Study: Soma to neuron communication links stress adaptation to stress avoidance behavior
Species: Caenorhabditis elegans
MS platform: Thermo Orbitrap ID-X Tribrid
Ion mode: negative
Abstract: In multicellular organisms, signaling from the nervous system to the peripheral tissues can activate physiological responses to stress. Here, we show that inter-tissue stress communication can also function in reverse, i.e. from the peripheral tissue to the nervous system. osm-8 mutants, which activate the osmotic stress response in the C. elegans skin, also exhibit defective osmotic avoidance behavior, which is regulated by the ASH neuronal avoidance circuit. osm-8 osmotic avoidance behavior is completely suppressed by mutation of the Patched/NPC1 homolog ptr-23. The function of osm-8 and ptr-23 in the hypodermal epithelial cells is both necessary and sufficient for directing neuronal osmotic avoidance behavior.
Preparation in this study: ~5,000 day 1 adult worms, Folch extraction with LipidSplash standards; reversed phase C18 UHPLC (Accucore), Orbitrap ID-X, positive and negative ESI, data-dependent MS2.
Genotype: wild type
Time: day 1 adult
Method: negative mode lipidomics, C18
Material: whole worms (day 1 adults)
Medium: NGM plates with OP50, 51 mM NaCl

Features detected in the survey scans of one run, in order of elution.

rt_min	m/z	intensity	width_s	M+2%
3.64	327.2902	2.3e5	11	-
3.64	425.3269	2.2e5	38	-
3.64	469.3896	1.8e5	24	-
3.64	481.3895	1.6e5	30	-
3.64	380.2568	1.6e5	6	-
3.64	411.3112	1.5e5	33	-
3.64	567.4261	1.5e5	11	-
3.64	441.3221	1.3e5	23	-
3.64	553.4473	1.2e5	38	-
3.64	914.5397	1.1e5	14	-
3.64	846.4756	1.1e5	18	-
3.64	385.2956	9.6e4	56	-
3.64	961.5477	9.1e4	21	-
3.64	481.3531	8.8e4	26	-
3.64	927.5425	8.2e4	27	-
3.67	295.2640	5.1e5	9	-
3.67	311.2590	4.4e5	15	-
3.67	369.3007	3.5e5	38	-
3.67	467.3739	2.8e5	32	-
3.67	409.3320	2.1e5	26	-
3.67	498.3794	2.0e5	6	-
3.67	353.3058	1.9e5	44	-
3.67	367.2849	1.9e5	20	-
3.67	453.3582	1.8e5	29	-
3.67	539.4314	1.1e5	59	-
3.67	483.3324	1.0e5	43	-
3.67	949.5259	9.6e4	27	-
3.67	539.3950	8.8e4	33	-
3.67	525.3794	7.4e4	50	-
3.69	564.3441	1.8e5	6	-
3.69	383.3164	1.4e5	26	-
3.69	916.5320	9.2e4	15	-
3.69	493.3894	8.5e4	27	-
3.69	497.3479	6.3e4	18	-
3.72	455.3740	1.9e5	50	-
3.72	932.5281	1.4e5	8	-
3.72	604.3614	1.4e5	9	-
3.72	427.3426	1.4e5	27	-
3.72	738.4555	1.3e5	6	-
3.72	426.3303	7.5e4	11	-
